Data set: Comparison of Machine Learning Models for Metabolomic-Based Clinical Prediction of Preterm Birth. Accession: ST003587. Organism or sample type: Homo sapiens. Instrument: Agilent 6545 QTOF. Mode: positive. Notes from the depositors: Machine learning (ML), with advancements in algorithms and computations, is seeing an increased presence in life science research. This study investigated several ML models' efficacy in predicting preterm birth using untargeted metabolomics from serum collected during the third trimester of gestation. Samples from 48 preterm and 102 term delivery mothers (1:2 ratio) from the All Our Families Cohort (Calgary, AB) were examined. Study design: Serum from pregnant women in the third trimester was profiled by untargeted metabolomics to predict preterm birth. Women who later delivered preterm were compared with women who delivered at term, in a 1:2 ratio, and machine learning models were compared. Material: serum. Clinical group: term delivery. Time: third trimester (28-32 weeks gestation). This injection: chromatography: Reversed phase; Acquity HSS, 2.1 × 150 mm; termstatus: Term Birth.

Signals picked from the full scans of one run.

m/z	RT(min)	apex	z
610.319	4.24	6.0e2	-
811.455	4.25	2.1e3	1
353.490	4.25	2.1e3	3
294.085	4.25	8.9e2	-
723.402	4.25	8.6e2	1
287.144	4.25	8.2e2	-
109.101	4.25	7.0e2	-
166.086	4.25	6.1e2	-
463.529	4.25	3.0e3	3
652.366	4.25	2.6e3	1
129.091	4.25	1.5e3	-
635.350	4.25	1.4e3	-
348.149	4.25	1.3e3	-
668.361	4.25	1.2e3	-
697.797	4.25	1.1e3	-
529.730	4.25	7.7e2	2
347.898	4.26	2.1e3	2
450.880	4.26	2.1e3	3
670.376	4.26	1.5e3	-
694.789	4.26	1.1e3	2
686.806	4.27	3.2e3	2
361.151	4.27	1.1e3	-
705.391	4.27	1.1e3	1
253.140	4.27	1.3e3	-
950.518	4.27	1.3e3	1
643.290	4.27	1.2e3	2
765.416	4.27	1.2e3	1
434.518	4.27	1.1e3	3
636.350	4.27	1.0e3	-
768.847	4.27	7.8e2	2
235.069	4.27	7.6e2	-
175.073	4.27	7.1e2	-
698.299	4.27	6.5e2	-
421.868	4.27	5.9e2	3
889.512	4.28	6.0e2	-
615.333	4.28	1.1e3	-
231.058	4.28	5.8e2	-
162.128	4.29	6.6e2	-
169.086	4.29	2.2e3	-
177.052	4.29	2.2e3	-
269.099	4.29	9.5e2	-
179.154	4.29	7.9e2	-
109.064	4.29	6.9e2	-
165.091	4.29	6.5e2	-
273.130	4.30	2.0e3	-
208.094	4.30	8.2e2	-
267.120	4.30	3.4e3	1
224.127	4.30	7.6e2	-
267.173	4.30	6.1e2	-
737.418	4.31	2.1e3	-
552.313	4.31	1.0e3	-
194.115	4.31	8.6e2	-
363.197	4.32	4.1e3	1
175.034	4.32	3.9e3	-
135.080	4.32	2.2e3	-
712.387	4.32	1.9e3	1
234.109	4.32	1.7e3	-
254.174	4.32	9.7e2	-
432.278	4.32	1.3e3	-
134.060	4.32	7.3e2	-
202.180	4.33	3.6e3	1
254.135	4.33	3.2e3	-
271.114	4.33	1.6e3	-
781.443	4.33	1.3e3	-
738.421	4.33	8.1e2	-
170.095	4.33	6.4e2	-
275.141	4.33	1.5e3	-
923.526	4.33	8.6e2	-
139.075	4.33	7.0e2	-
878.497	4.34	4.3e3	-
376.906	4.34	1.8e3	-
386.203	4.34	1.5e3	-
635.847	4.34	8.9e2	-
376.655	4.34	2.6e3	2
755.311	4.34	1.0e3	2
489.222	4.35	3.7e3	3
214.105	4.35	2.1e3	-
752.302	4.35	1.5e3	2
763.294	4.35	6.8e2	2
263.149	4.35	6.0e2	-
257.135	4.35	3.5e3	-
197.078	4.35	3.1e3	-
211.132	4.35	1.2e3	-
496.548	4.35	7.3e2	3
876.485	4.35	7.2e2	1
691.883	4.35	6.9e2	2
232.154	4.35	6.5e2	-
179.067	4.36	1.1e3	-
419.755	4.36	5.9e2	-
154.086	4.37	2.8e3	-
879.500	4.37	1.7e3	-
862.495	4.37	9.9e2	1
763.434	4.37	2.1e3	1
823.455	4.37	1.2e3	1
545.268	4.37	6.1e2	2
217.097	4.38	1.4e3	-
114.091	4.38	1.2e3	-
189.050	4.38	7.0e2	-
167.068	4.38	6.0e2	-
207.062	4.38	2.1e3	-
120.055	4.38	1.1e3	-
691.382	4.38	9.3e2	-
400.218	4.38	8.3e2	-
333.150	4.38	6.9e2	-
166.123	4.39	3.9e3	1
497.271	4.39	1.1e3	-
303.140	4.39	2.9e3	-
506.276	4.39	6.8e2	-
173.107	4.39	6.3e2	-
451.213	4.40	1.1e3	-
293.083	4.40	2.9e3	1
235.070	4.40	1.9e3	-
146.059	4.40	8.3e2	-
136.075	4.40	5.8e2	-
377.176	4.41	1.3e3	-
161.057	4.41	8.7e2	-
269.185	4.41	6.5e2	-
284.146	4.41	3.7e3	1
739.329	4.41	1.8e3	2
303.166	4.41	6.5e2	-
475.289	4.41	6.4e2	-
237.068	4.41	6.0e2	-
609.789	4.42	2.0e3	2
477.305	4.43	1.8e3	1
172.133	4.43	9.2e2	-
361.181	4.43	9.1e2	-
252.066	4.43	7.5e2	-
315.140	4.43	6.0e2	-
849.488	4.43	5.9e2	-
111.116	4.43	7.8e2	-
225.073	4.44	2.6e3	1
183.101	4.44	1.7e3	-
255.120	4.44	2.1e3	1
989.565	4.44	1.8e3	1
516.757	4.44	1.6e3	2
726.402	4.44	7.5e2	-
749.382	4.45	3.8e3	1
171.099	4.45	1.2e3	-
747.418	4.45	8.5e2	1
971.555	4.45	4.1e3	1
347.159	4.45	1.8e3	1
746.418	4.45	8.2e2	-
275.136	4.46	4.0e3	1
242.149	4.46	9.3e2	-
779.432	4.46	6.0e2	1
455.261	4.46	3.4e3	1
476.303	4.46	9.6e2	-
663.381	4.46	6.0e2	-
209.115	4.47	1.2e3	-
217.105	4.47	7.1e2	-
149.551	4.47	6.1e2	-
257.099	4.48	3.3e3	1
251.088	4.48	1.8e3	-
749.417	4.48	6.6e2	-
274.200	4.48	6.6e2	-
254.174	4.48	1.1e3	-
285.130	4.48	8.0e2	-
258.131	4.49	3.0e3	-
513.303	4.49	4.2e3	1
407.223	4.49	2.5e3	1
185.128	4.49	2.2e3	1
223.153	4.49	1.6e3	-
155.106	4.49	7.8e2	-
240.180	4.50	3.3e3	-
344.193	4.50	6.3e2	-
179.067	4.50	2.3e3	-
874.502	4.50	1.5e3	1
848.486	4.50	1.3e3	-
175.131	4.51	8.5e2	-
934.522	4.51	8.3e2	-
120.080	4.51	6.1e2	-
175.074	4.51	1.4e3	-
511.286	4.51	7.3e2	-
194.115	4.52	1.4e3	-
553.307	4.52	7.5e2	-
892.511	4.53	7.7e2	-
222.110	4.53	7.3e2	-
197.115	4.53	2.3e3	-
207.098	4.53	1.6e3	-
561.810	4.53	8.6e2	-
617.344	4.53	8.5e2	-
191.028	4.54	1.1e3	-
552.806	4.54	1.0e3	-
495.239	4.54	7.3e2	-
227.089	4.55	9.9e2	-
289.160	4.55	8.4e2	-
608.841	4.55	7.0e2	2
959.554	4.55	8.7e2	-
567.330	4.55	8.0e2	-
123.044	4.55	6.4e2	-
858.485	4.55	6.1e2	-
166.086	4.56	6.0e2	-
204.063	4.56	2.2e3	-
170.117	4.56	2.2e3	-
608.339	4.56	1.3e3	1
188.128	4.56	7.8e2	-
142.122	4.56	7.7e2	-
386.203	4.57	3.8e3	1
985.569	4.57	1.0e3	-
248.125	4.57	9.1e2	-
